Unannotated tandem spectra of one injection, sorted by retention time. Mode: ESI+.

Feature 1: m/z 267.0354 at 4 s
73.0474(100%)
91.0578(98%)
114.0738(3%)
211.0280(5%)
219.8786(4%)
225.0434(6%)
227.0227(10%)
229.0014(37%)
240.9476(4%)
247.0128(8%)
248.9891(4%)
251.0063(4%)
252.9831(29%)
265.0196(19%)
267.0345(19%)

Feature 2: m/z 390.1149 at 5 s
131.9058(4%)
267.0003(5%)
269.0137(5%)
283.0305(100%)
283.0661(4%)
285.0118(5%)
285.0454(49%)
299.0616(4%)
301.0410(8%)

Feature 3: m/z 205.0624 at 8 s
55.0185(72%)
111.0209(8%)
133.0414(3%)
149.0360(6%)
159.0570(7%)
187.0518(55%)
205.0624(100%)

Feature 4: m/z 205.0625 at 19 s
55.0186(70%)
111.0207(8%)
133.0415(3%)
149.0361(6%)
159.0569(7%)
187.0519(54%)
205.0625(100%)

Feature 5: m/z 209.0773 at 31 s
56.9654(4%)
84.9602(18%)
92.9499(5%)
102.9703(3%)
140.0550(4%)
158.0662(47%)
162.9932(4%)
168.0509(6%)
173.0368(4%)
176.0766(32%)
186.0612(100%)
191.0464(10%)
204.0715(23%)
209.0789(5%)

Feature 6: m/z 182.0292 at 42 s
80.9455(7%)
116.9664(15%)
130.9819(19%)
144.9975(15%)
156.9975(7%)
159.0131(100%)
175.0080(4%)

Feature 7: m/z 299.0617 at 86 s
73.0472(6%)
84.1038(4%)
115.0285(4%)
159.0543(5%)
281.0504(7%)
283.0291(19%)
299.0618(100%)

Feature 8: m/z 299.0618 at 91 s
78.9783(4%)
98.8577(4%)
210.2502(4%)
219.8752(13%)
281.0510(6%)
283.0299(19%)
285.0280(9%)
299.0619(100%)

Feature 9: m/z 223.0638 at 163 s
72.0450(38%)
73.0651(100%)
89.0599(80%)
91.0581(71%)
107.0769(28%)
114.0550(36%)
117.0916(34%)
151.8479(36%)
164.0713(46%)
187.0517(40%)
205.0629(70%)
223.0626(68%)

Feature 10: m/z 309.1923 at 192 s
51.9074(5%)
57.0706(10%)
74.0971(100%)
221.0486(11%)
221.0720(10%)
245.1167(5%)

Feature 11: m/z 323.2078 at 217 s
57.0706(11%)
74.0971(100%)
217.0053(11%)

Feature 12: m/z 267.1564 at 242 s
55.0186(9%)
119.0852(5%)
159.0208(9%)
161.0960(4%)
177.0306(5%)
213.0298(8%)
220.2388(11%)
231.0420(10%)
249.0524(37%)
267.1563(100%)

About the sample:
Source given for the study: environmental samples
Mass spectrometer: Q Exactive HF
Preparation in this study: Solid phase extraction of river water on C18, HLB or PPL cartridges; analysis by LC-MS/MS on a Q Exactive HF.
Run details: material: river water dissolved organic matter; extract: C18 solid phase extraction
Dataset: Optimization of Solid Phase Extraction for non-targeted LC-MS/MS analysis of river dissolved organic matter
